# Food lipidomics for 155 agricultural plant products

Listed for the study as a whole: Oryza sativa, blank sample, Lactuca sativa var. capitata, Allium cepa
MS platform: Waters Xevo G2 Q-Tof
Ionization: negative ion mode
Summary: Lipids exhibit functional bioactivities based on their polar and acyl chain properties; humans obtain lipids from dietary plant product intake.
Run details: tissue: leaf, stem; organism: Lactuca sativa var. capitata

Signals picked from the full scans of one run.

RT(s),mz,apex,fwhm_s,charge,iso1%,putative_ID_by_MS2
10,134.866,7.6e2,2,-,-,
13,134.866,5.9e2,2,-,-,
13,210.951,5.7e2,1,-,-,
13,178.842,1.3e3,10,-,-,
13,377.087,1.2e3,1,-,-,
14,180.924,8.4e2,4,-,-,
14,182.921,5.7e2,2,-,-,
14,146.965,8.6e2,4,-,-,
15,341.110,1.0e4,5,1,13,
15,179.056,7.3e3,4,1,9,
15,113.023,6.4e3,4,-,-,
15,101.024,3.0e3,4,-,-,
15,161.045,1.7e3,4,-,-,
15,503.169,9.6e2,3,-,-,
17,143.034,2.3e3,5,-,-,
17,112.987,1.9e3,5,-,-,
17,581.174,1.2e3,5,-,-,
17,131.035,1.2e3,4,-,-,
17,127.050,1.1e3,4,-,-,
17,387.114,1.0e3,5,-,-,
17,149.044,7.8e2,4,-,-,
17,119.034,6.0e2,5,-,-,
17,145.061,4.3e3,5,1,8,
17,142.998,2.7e3,5,-,-,
17,193.051,1.1e3,3,-,-,
17,167.034,7.7e2,6,-,-,
17,129.020,5.9e2,4,-,-,
18,173.009,4.1e3,4,1,9,
18,137.024,1.5e3,5,-,-,
18,367.106,9.7e3,3,1,13,
18,366.111,3.0e3,2,-,-,
19,487.184,8.8e2,4,1,26,
19,487.176,8.6e2,2,1,27,
19,167.038,5.7e2,4,-,-,
19,176.843,1.2e3,7,-,-,
19,215.032,1.1e3,3,-,-,
19,404.106,8.6e2,3,-,-,
20,178.842,1.9e3,6,-,-,
20,377.087,1.6e3,2,-,-,
20,463.089,5.7e2,3,-,-,
21,182.921,1.1e3,2,-,-,
21,162.838,6.1e2,1,-,-,
22,210.948,5.7e2,3,-,-,
24,180.924,1.5e3,3,-,-,
24,132.867,9.1e2,4,-,-,
24,178.977,6.0e2,2,-,-,
25,134.865,1.2e3,3,-,-,
25,182.922,8.6e2,3,-,-,
27,176.846,1.3e3,2,-,-,
27,187.860,8.6e2,2,-,-,
27,109.040,6.0e2,8,-,-,
30,210.950,9.3e2,7,-,-,
33,180.840,6.2e2,11,-,-,
34,210.946,5.8e2,3,-,-,
35,187.862,5.8e2,5,-,-,
36,210.951,5.6e2,3,-,-,
38,132.869,5.8e2,4,-,-,
40,176.843,9.3e2,6,-,-,
44,180.843,7.0e2,3,-,-,
44,210.951,6.7e2,9,-,-,
49,180.839,7.4e2,4,-,-,
49,180.924,6.4e2,8,-,-,
49,210.948,7.4e2,4,-,-,
53,134.866,7.5e2,1,-,-,
54,210.948,5.7e2,1,-,-,
57,176.843,1.0e3,13,-,-,
58,210.950,8.8e2,2,-,-,
61,178.843,1.7e3,23,-,-,
62,132.866,6.6e2,1,-,-,
64,180.840,7.7e2,3,-,-,
65,187.862,6.7e2,2,-,-,
68,187.862,7.4e2,4,-,-,
73,182.920,6.6e2,1,-,-,
75,176.842,8.2e2,5,-,-,
81,160.842,5.9e2,11,-,-,
83,180.840,9.2e2,4,-,-,
89,109.040,6.9e2,3,-,-,
92,180.839,9.9e2,4,-,-,
97,132.869,7.1e2,1,-,-,
99,180.924,6.5e2,3,-,-,
100,176.842,8.1e2,2,-,-,
101,564.337,5.6e2,3,-,-,
102,187.862,7.6e2,7,-,-,
103,476.282,1.1e3,3,1,26,
103,160.841,6.2e2,3,-,-,
103,189.856,5.7e2,2,-,-,
104,476.278,1.1e3,3,-,-,
104,180.843,6.0e2,3,-,-,
108,485.283,1.4e4,4,1,31,
109,187.861,5.9e2,6,-,-,
110,160.843,5.6e2,7,-,-,
111,162.839,5.8e2,15,-,-,
114,176.844,1.3e3,5,-,-,
115,452.275,9.8e2,1,-,-,
116,452.283,6.1e2,1,-,-,
117,452.278,6.4e2,1,-,-,
118,180.840,1.0e3,2,-,-,
119,176.846,1.2e3,3,-,-,
119,189.859,6.1e2,2,-,-,
121,658.399,6.0e2,3,-,-,
123,160.842,6.7e2,5,-,-,
124,187.862,7.0e2,14,-,-,
125,109.042,5.6e2,8,-,-,
126,768.438,5.7e2,3,-,-,
130,493.295,4.1e3,4,1,26,
130,610.374,7.7e3,6,1,37,
130,180.840,6.0e2,8,-,-,
131,550.352,7.7e2,4,1,34,
132,600.351,6.0e2,5,-,-,
133,176.847,7.5e2,2,-,-,
136,180.840,8.6e2,20,-,-,
136,187.864,6.8e2,4,-,-,
137,660.426,9.0e2,4,-,-,
137,176.845,1.1e3,3,-,-,
138,178.843,1.7e3,53,-,-,
138,661.431,5.7e2,3,-,-,
138,162.843,6.7e2,3,-,-,
141,770.462,1.0e3,4,-,-,
141,134.867,5.8e2,2,-,-,
142,658.412,8.7e2,4,1,31,
142,187.862,7.2e2,5,-,-,
143,277.218,5.3e3,3,-,-,
143,109.041,7.0e2,6,-,-,
145,782.458,8.9e2,3,-,-,
145,141.866,6.6e2,3,-,-,
146,187.860,6.1e2,1,-,-,
148,636.427,1.8e3,3,1,28,
150,187.864,6.2e2,2,-,-,
150,746.458,1.4e3,3,-,-,
150,160.843,7.1e2,5,-,-,
150,747.471,6.1e2,3,-,-,
151,746.468,7.5e2,2,-,-,
154,634.409,1.0e3,5,1,54,
155,178.841,1.5e3,3,-,-,
156,187.860,9.2e2,2,-,-,
157,785.478,9.9e2,3,1,29,
157,162.840,7.1e2,2,-,-,
158,784.478,2.5e3,3,-,-,
158,785.491,7.1e2,3,-,-,
160,279.234,6.7e3,3,1,18,
160,195.811,6.3e2,4,-,-,
161,180.840,8.1e2,5,-,-,
162,199.807,5.6e2,2,-,-,
164,195.811,7.6e2,4,-,-,
164,109.039,5.6e2,4,-,-,
165,176.845,1.1e3,5,-,-,
165,109.041,5.6e2,10,-,-,
166,760.478,2.2e3,4,-,-,
167,761.481,1.3e3,2,-,-,
171,671.474,6.3e2,2,-,-,
172,197.807,8.1e2,3,-,-,
172,695.463,6.7e2,2,-,-,
173,255.235,1.7e3,2,-,-,
173,180.839,6.2e2,4,-,-,
174,255.232,1.4e3,2,-,-,
174,856.532,1.3e3,3,-,-,
174,857.547,7.0e2,3,-,-,
175,835.530,6.7e2,2,-,-,
176,219.847,7.5e2,3,-,-,
176,219.845,5.8e2,2,-,-,
176,176.843,1.2e3,9,-,-,
177,195.812,8.6e2,10,-,-,
177,851.517,6.5e2,4,-,-,
178,840.543,6.2e2,2,-,-,
179,195.813,6.2e2,3,-,-,
181,109.040,8.8e2,4,-,-,
184,160.843,8.3e2,3,-,-,
185,858.552,2.4e3,4,1,60,
185,219.845,5.8e2,3,-,-,
186,197.808,1.3e3,22,-,-,
187,219.849,7.5e2,2,-,-,
188,734.477,7.3e2,2,-,-,
188,180.841,7.5e2,9,-,-,
190,619.426,1.9e3,2,1,64,
190,609.390,7.7e2,3,-,-,
191,162.838,6.3e2,3,-,-,
192,837.482,4.1e4,4,1,50,
193,935.450,1.1e3,3,-,-,
193,195.812,1.0e3,7,-,-,
193,199.807,6.7e2,11,-,-,
194,834.551,1.5e3,6,-,-,
194,853.495,1.2e3,3,1,54,
196,607.421,5.2e3,4,1,42,
196,597.393,1.2e3,3,1,43,
197,619.420,9.4e3,4,1,47,
197,609.395,2.8e3,4,1,34,
198,813.481,8.5e2,4,-,-,
199,736.493,3.6e3,5,-,-,
200,765.474,1.5e3,4,1,55,
200,180.841,9.3e2,7,-,-,
200,610.389,7.6e2,5,-,-,
200,715.455,1.9e3,3,1,41,
200,611.398,7.9e2,3,-,-,
200,283.265,7.8e2,4,-,-,
200,829.486,6.3e2,3,1,46,
201,178.842,1.9e3,47,-,-,
201,176.843,1.0e3,38,-,-,
201,824.541,5.7e2,2,-,-,
202,802.488,6.2e2,4,-,-,
202,839.498,1.3e4,4,1,51,
202,842.504,8.9e2,4,-,-,
202,967.572,6.6e2,4,-,-,
204,621.437,2.1e4,5,1,41,
204,611.408,3.6e3,6,1,29,
205,855.504,1.1e4,5,1,49,PI 36:5; C45H77O13P [M-H]-
205,612.404,1.3e3,5,-,-,
206,817.489,8.1e2,6,-,-,
206,805.504,6.9e2,5,-,-,
207,865.512,1.5e3,3,1,48,
207,197.808,5.7e2,3,-,-,
208,738.511,5.5e3,4,1,43,
209,705.452,1.5e4,4,1,43,*OCC(COP(=O)(O)OC)O* with * = 2 chains; 36:6 in total; C40H67O8P [M-H]-
209,729.474,9.3e2,7,-,-,
209,768.490,7.9e2,4,-,-,
209,623.455,1.8e3,5,1,34,
210,815.500,4.8e4,4,1,47,
210,935.575,7.7e3,6,1,56,
210,998.571,4.2e3,4,1,61,
210,996.590,1.2e3,5,-,-,
212,981.581,9.0e4,6,1,60,
212,971.548,2.0e3,6,1,50,
213,741.472,2.0e4,5,1,42,
213,831.503,5.0e3,5,1,48,
213,819.510,2.7e3,9,1,64,
213,842.524,1.6e3,4,-,-,
214,857.520,7.3e3,4,1,55,
215,822.530,2.9e4,6,1,49,PC 36:6; C44H76NO8P [M+HCOO]-
217,734.478,1.6e4,4,-,-,PE 36:6; C41H70NO8P [M-H]-
217,736.479,1.8e3,7,-,-,
217,381.336,1.1e3,7,-,-,
218,743.488,3.8e4,6,1,43,PG 34:3; C40H73O10P [M-H]-
218,693.469,8.2e2,6,-,-,
219,707.466,4.3e4,7,1,44,C40H68O8P-
219,776.552,1.4e4,4,-,-,
219,730.547,1.0e4,4,1,46,C40H77NO10 [M-H]-
219,1440.021,4.3e3,4,-,-,
219,778.560,1.4e3,4,-,-,
219,669.450,1.2e3,5,-,-,
219,770.511,8.8e2,8,-,-,
221,817.515,4.6e3,5,-,-,
221,828.513,1.1e3,7,-,-,
221,841.458,5.9e2,7,-,-,
222,833.520,7.4e4,6,1,49,PI 34:2; C43H79O13P [M-H]-
222,983.596,4.6e3,6,1,63,
222,1578.008,1.5e3,4,-,-,
223,681.450,1.0e3,10,1,41,
223,798.526,9.8e2,3,-,-,
224,446.375,1.7e3,7,1,42,
224,109.039,7.0e2,34,-,-,
225,811.493,1.1e3,5,-,-,
226,819.527,1.4e5,5,1,53,
226,773.521,2.5e3,5,1,48,
226,1600.071,2.1e3,4,-,-,
226,858.550,1.1e3,3,-,-,
226,764.523,6.9e2,7,-,-,
227,824.546,3.3e4,10,1,55,PC 36:5; C44H78NO8P [M+HCOO]-
229,745.503,4.3e4,7,1,48,PG 34:2; C40H75O10P [M-H]-
229,736.493,3.7e4,7,1,43,PE 36:5; C41H72NO8P [M-H]-
229,683.468,1.8e4,7,1,46,*OCC(COP(=O)(O)OC)O* with * = 2 chains; 34:3 in total; C38H69O8P [M-H]-
229,1484.003,1.4e3,8,-,-,
229,843.523,8.4e2,8,-,-,
229,786.534,7.3e2,11,-,-,
232,709.485,2.5e4,8,1,45,*OCC(COP(=O)(O)OC)O* with * = 2 chains; 36:4 in total; C40H71O8P [M-H]-
232,959.604,1.5e4,6,-,-,
232,720.496,1.2e3,8,-,-,
232,686.477,7.1e2,10,-,-,
233,760.561,1.2e4,10,1,41,
233,714.559,4.2e3,7,-,-,
233,987.626,1.5e3,4,-,-,
233,671.464,7.5e2,12,-,-,
233,795.521,5.9e2,6,-,-,
235,985.619,5.6e3,6,-,-,
235,568.496,4.9e3,4,-,-,
235,614.506,4.8e3,4,-,-,
237,800.550,3.9e4,7,1,48,PC 34:3; C42H78NO8P [M+HCOO]-
237,721.506,6.9e3,6,1,40,PG 32:0; C38H75O10P [M-H]-
237,383.355,2.7e3,6,-,-,
237,1582.132,9.1e2,6,-,-,
239,712.497,3.9e4,6,1,42,PE 34:3; C39H72NO8P [M-H]-
239,826.566,3.2e4,8,1,50,
239,821.552,8.7e3,6,1,53,
239,1494.068,1.2e3,6,1,96,
241,738.512,5.1e4,8,1,47,PE 36:4; C41H74NO8P [M-H]-
241,685.485,2.8e4,9,1,46,C38H70O8P-
241,747.526,1.2e3,6,-,-,
241,1425.003,9.5e2,6,-,-,
241,788.553,8.8e2,11,-,-,
241,1521.087,8.1e2,12,-,-,
241,766.544,7.1e2,8,-,-,
242,688.489,6.1e2,10,-,-,
244,961.616,1.9e4,7,-,-,
244,963.623,3.5e3,8,-,-,
244,915.605,1.4e3,5,-,-,
244,978.603,8.6e2,7,-,-,
246,711.502,1.5e3,10,-,-,
247,764.522,1.9e3,4,1,39,
247,852.577,1.8e3,5,1,48,
247,987.631,1.8e3,4,1,52,
248,773.540,1.6e3,6,1,57,
248,726.506,5.6e2,5,-,-,
249,797.545,1.9e3,7,-,-,
249,1560.124,9.7e2,5,1,59,
249,814.571,7.8e2,4,-,-,
249,816.574,7.0e2,5,-,-,
249,815.563,6.1e2,5,-,-,
249,802.565,3.4e4,9,1,51,
251,1430.034,3.9e3,5,1,100,
251,1472.082,2.4e3,7,1,81,
252,714.512,6.8e4,6,1,49,PE 34:2; C39H74NO8P [M-H]-
252,180.840,7.0e2,14,-,-,
252,813.524,5.9e2,4,-,-,
253,1493.079,8.1e2,5,1,112,
254,805.565,5.9e2,7,-,-,
254,1560.143,6.0e2,6,-,-,
255,741.534,2.3e3,10,1,38,
258,819.552,9.6e2,5,-,-,
258,686.486,7.5e2,5,-,-,
258,854.526,7.4e2,4,1,81,
259,749.540,2.3e3,4,-,-,
259,792.533,1.5e3,6,1,38,
259,826.557,1.5e3,6,-,-,
259,839.554,9.8e2,3,-,-,
259,841.570,7.7e2,3,-,-,
259,632.501,7.3e2,4,-,-,
260,647.448,7.2e2,5,-,-,
260,176.844,1.8e3,7,-,-,
261,740.527,5.2e3,11,-,-,
261,766.539,4.0e3,4,1,45,
261,178.842,2.8e3,6,-,-,
261,180.843,1.4e3,7,-,-,
261,825.559,7.5e2,4,-,-,
261,818.551,6.1e2,7,-,-,
261,713.513,2.6e3,6,-,-,
262,789.533,5.9e2,4,-,-,
262,854.596,1.8e3,4,1,66,
263,828.579,4.4e3,8,1,60,
263,824.550,8.4e2,6,-,-,
263,799.560,1.7e3,3,-,-,
263,801.558,6.9e2,4,-,-,
264,817.573,8.2e2,3,-,-,
264,795.564,6.0e2,4,-,-,
264,728.526,2.0e3,4,1,61,
264,827.565,6.8e2,15,-,-,
264,800.552,1.5e3,8,-,-,
264,411.386,1.1e3,4,1,44,
265,816.575,1.7e3,4,1,34,
265,109.042,5.8e2,6,-,-,
265,989.644,4.8e3,4,1,63,
265,979.620,8.1e2,5,1,63,
267,991.535,1.6e3,4,1,45,
267,967.537,7.0e2,3,-,-,
268,951.515,4.1e4,4,1,79,
268,968.505,3.2e3,4,-,-,
268,941.492,1.2e3,6,1,79,
268,965.525,1.1e3,4,-,-,
268,1003.488,1.0e3,3,-,-,
269,941.483,1.2e3,4,1,78,
269,970.506,1.2e3,4,1,27,
269,197.807,8.5e2,8,-,-,
270,434.368,5.8e2,5,-,-,
270,433.372,2.5e3,3,-,-,
271,804.577,1.2e3,7,-,-,
271,503.416,7.2e2,2,-,-,
271,199.806,5.7e2,5,-,-,
272,946.680,7.3e2,6,-,-,
272,805.592,6.1e2,1,-,-,
273,828.575,1.5e3,4,-,-,
273,195.812,6.6e2,4,-,-,
273,826.566,1.2e3,3,-,-,
274,739.527,1.1e3,6,1,58,
274,812.539,7.3e2,8,-,-,
274,831.591,7.0e2,1,-,-,
274,824.545,6.3e2,7,-,-,
274,804.577,9.9e2,2,1,50,
275,475.382,1.6e3,4,1,41,
276,742.543,7.6e3,5,1,49,
276,929.632,6.8e2,2,-,-,
277,826.559,8.3e2,6,-,-,
278,820.568,6.8e2,4,-,-,
278,831.596,2.6e3,8,-,-,
279,830.595,5.1e3,8,1,51,
279,109.040,8.2e2,10,-,-,
280,367.359,3.2e3,3,1,26,
280,582.533,1.2e3,4,1,20,
280,598.519,1.1e3,4,-,-,
280,714.511,6.2e2,2,-,-,
280,581.530,2.9e3,4,-,-,
281,768.558,8.5e2,4,-,-,
281,571.495,7.5e2,4,-,-,
281,827.570,7.2e2,5,-,-,
281,814.564,1.1e3,6,-,-,
281,826.569,7.5e2,3,-,-,
281,695.469,5.6e2,3,-,-,
281,802.559,1.6e3,4,-,-,
282,882.558,5.8e2,8,-,-,
282,660.530,1.1e3,3,-,-,
283,180.841,8.4e2,4,-,-,
283,687.559,8.0e2,5,-,-,
283,814.562,1.1e3,6,-,-,
283,951.515,2.4e3,4,1,81,
